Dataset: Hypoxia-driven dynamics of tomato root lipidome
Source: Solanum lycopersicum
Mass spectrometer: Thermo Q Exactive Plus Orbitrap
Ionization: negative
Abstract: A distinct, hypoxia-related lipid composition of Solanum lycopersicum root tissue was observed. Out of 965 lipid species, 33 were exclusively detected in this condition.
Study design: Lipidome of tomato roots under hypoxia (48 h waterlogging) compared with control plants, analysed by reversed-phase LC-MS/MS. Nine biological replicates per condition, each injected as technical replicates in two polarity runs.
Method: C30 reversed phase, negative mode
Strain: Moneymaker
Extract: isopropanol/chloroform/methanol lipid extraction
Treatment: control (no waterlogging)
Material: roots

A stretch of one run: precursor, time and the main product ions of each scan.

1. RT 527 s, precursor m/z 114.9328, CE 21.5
- 68.994,128
- 97.930,92
- 99.924,762
- 114.933,1000

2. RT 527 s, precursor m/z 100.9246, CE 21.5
- 99.924,281
- 100.899,7
- 100.925,258
- 100.932,1000

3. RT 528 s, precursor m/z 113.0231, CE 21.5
- 68.994,1000

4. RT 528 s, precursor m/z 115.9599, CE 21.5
- 99.924,1000
- 115.962,47

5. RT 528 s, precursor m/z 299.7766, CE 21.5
- 75.007,56
- 112.984,79
- 199.851,117
- 219.244,37
- 241.827,46
- 255.931,40
- 269.972,41
- 299.777,1000

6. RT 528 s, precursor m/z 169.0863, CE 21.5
- 68.950,1000
- 71.049,59
- 97.064,109
- 125.059,75
- 125.096,731
- 136.159,42
- 169.086,278

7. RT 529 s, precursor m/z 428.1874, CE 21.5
- 82.066,42
- 95.958,49
- 99.924,666
- 100.932,140
- 115.919,307
- 119.989,45
- 144.923,440
- 181.156,47
- 192.044,42
- 241.755,49
- 301.168,42
- 383.190,1000

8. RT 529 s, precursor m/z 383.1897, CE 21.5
- 57.009,7
- 75.106,7
- 116.927,49
- 199.207,8
- 248.103,8
- 339.198,14
- 373.417,11
- 383.190,1000

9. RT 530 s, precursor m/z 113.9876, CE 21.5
- 57.033,24
- 59.049,24
- 68.994,1000
- 69.998,872
- 70.056,179
- 97.930,326
- 113.988,176

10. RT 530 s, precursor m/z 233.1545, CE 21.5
- 59.932,7
- 83.049,9
- 94.939,7
- 153.185,8
- 233.154,1000

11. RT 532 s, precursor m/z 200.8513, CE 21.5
- 99.924,1000

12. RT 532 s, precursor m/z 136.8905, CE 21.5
- 85.923,16
- 93.033,97
- 93.044,14
- 136.891,1000

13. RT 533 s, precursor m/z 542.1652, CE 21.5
- 51.993,86
- 55.002,96
- 60.990,99
- 99.924,1000
- 116.927,131
- 158.974,141
- 199.850,729
- 200.858,997
- 258.901,172
- 337.960,119
- 383.190,655
- 483.111,149

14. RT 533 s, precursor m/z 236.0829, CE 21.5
- 91.930,235
- 103.919,376
- 107.925,121
- 113.036,111
- 122.926,97
- 174.009,257
- 176.024,931
- 178.040,1000
- 190.928,233
- 236.083,260

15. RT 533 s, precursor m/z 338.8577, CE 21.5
- 163.112,187
- 247.819,109
- 248.826,1000

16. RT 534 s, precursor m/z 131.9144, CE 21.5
- 99.924,73
- 100.932,55
- 115.919,1000

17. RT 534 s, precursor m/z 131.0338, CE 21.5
- 65.064,33
- 85.064,50
- 87.044,178
- 98.938,63
- 99.924,258
- 113.084,22
- 113.925,1000
- 131.033,91

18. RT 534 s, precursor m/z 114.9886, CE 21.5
- 68.994,107
- 97.930,112
- 99.924,1000

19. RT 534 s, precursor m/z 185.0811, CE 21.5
- 86.114,98
- 99.924,209
- 115.919,112
- 119.848,101
- 125.096,206
- 133.038,132
- 140.899,542
- 141.091,1000
- 156.894,797
- 185.082,922

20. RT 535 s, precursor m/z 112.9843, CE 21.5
- 68.994,1000
- 112.984,102

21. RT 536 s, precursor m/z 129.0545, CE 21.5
- 71.000,728
- 84.984,239
- 85.028,425
- 99.924,1000
- 129.054,265

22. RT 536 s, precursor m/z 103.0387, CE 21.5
- 57.033,1000
- 59.049,120
- 99.924,253
- 100.924,590
- 103.039,415

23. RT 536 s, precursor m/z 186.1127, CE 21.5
- 69.967,444
- 99.925,48
- 125.096,606
- 142.897,112
- 158.892,159
- 169.087,52
- 175.209,38
- 186.113,1000

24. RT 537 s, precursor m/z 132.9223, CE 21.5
- 100.932,107
- 115.919,1000
- 116.920,43
- 132.922,183

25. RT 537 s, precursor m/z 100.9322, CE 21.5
- 99.924,245
- 100.925,220
- 100.932,1000
- 100.964,7

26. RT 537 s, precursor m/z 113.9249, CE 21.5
- 68.994,324
- 69.998,288
- 97.930,123
- 113.925,1000

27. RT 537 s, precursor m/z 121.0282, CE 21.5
- 61.239,25
- 70.735,156
- 70.738,61
- 95.821,30
- 117.777,30
- 121.028,1000

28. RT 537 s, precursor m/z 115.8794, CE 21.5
- 99.924,1000
- 115.878,59

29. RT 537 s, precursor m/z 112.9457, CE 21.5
- 68.994,1000

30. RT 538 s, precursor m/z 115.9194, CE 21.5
- 99.924,119
- 115.919,1000

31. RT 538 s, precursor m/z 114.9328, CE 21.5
- 68.994,121
- 97.930,101
- 99.924,765
- 114.933,1000

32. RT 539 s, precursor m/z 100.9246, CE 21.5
- 99.924,274
- 100.899,7
- 100.925,226
- 100.932,1000
- 100.967,5

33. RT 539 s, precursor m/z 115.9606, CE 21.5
- 99.924,1000
- 115.962,48

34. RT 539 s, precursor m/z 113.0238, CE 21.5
- 68.818,32
- 68.994,1000

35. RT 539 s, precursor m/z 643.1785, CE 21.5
- 100.932,195
- 115.919,569
- 158.974,1000
- 161.939,47
- 185.915,43
- 465.882,49

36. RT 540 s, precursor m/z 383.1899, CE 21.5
- 71.047,6
- 97.930,7
- 116.927,73
- 207.140,6
- 339.199,12
- 383.190,1000

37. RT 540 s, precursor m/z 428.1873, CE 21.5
- 99.924,630
- 100.932,158
- 115.919,342
- 144.922,410
- 153.830,24
- 217.827,29
- 296.940,23
- 316.768,25
- 383.190,1000

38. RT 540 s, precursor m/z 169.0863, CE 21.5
- 55.078,54
- 71.029,272
- 71.049,88
- 88.967,51
- 97.064,160
- 113.867,50
- 125.060,78
- 125.096,1000
- 169.086,423

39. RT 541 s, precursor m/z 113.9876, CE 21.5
- 68.994,1000
- 69.998,880
- 70.054,85
- 70.058,137
- 97.930,461
- 113.988,173

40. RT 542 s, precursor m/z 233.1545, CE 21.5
- 58.006,8
- 83.049,12
- 87.911,9
- 188.942,12
- 224.015,10
- 233.154,1000

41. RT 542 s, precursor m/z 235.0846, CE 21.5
- 90.932,679
- 91.105,166
- 103.919,222
- 106.927,241
- 128.984,187
- 145.016,1000
- 146.959,484
- 178.041,366
- 183.032,193

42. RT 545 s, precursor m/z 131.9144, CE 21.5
- 99.924,68
- 100.932,66
- 115.919,1000

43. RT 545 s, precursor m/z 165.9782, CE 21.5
- 70.031,69
- 70.036,120
- 75.995,18
- 96.005,21
- 116.136,20
- 129.856,17
- 165.978,1000

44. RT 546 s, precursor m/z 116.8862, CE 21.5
- 99.924,1000
- 100.925,158
- 116.887,61

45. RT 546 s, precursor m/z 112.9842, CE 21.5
- 68.994,1000
- 112.984,91

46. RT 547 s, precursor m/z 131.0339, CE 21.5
- 70.030,49
- 70.034,187
- 85.064,40
- 85.090,24
- 87.044,154
- 98.938,58
- 99.924,241
- 113.925,1000
- 131.034,105

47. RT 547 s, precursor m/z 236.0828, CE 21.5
- 82.998,81
- 87.924,117
- 91.930,255
- 92.928,89
- 103.919,344
- 111.100,99
- 174.009,234
- 176.025,697
- 178.040,1000
- 190.928,131
- 236.084,174

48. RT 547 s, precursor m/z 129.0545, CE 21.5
- 85.028,357
- 99.924,1000
- 101.023,219
- 129.054,288

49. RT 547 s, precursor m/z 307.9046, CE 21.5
- 71.054,695
- 71.058,336
- 71.062,238
- 99.074,147
- 115.919,422
- 158.975,1000
- 159.975,188
- 191.857,164
- 292.778,167

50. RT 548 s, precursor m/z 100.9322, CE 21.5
- 99.924,233
- 100.900,6
- 100.925,206
- 100.932,1000
- 100.967,6

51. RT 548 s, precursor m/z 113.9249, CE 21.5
- 68.994,292
- 69.998,237
- 97.930,118
- 113.925,1000
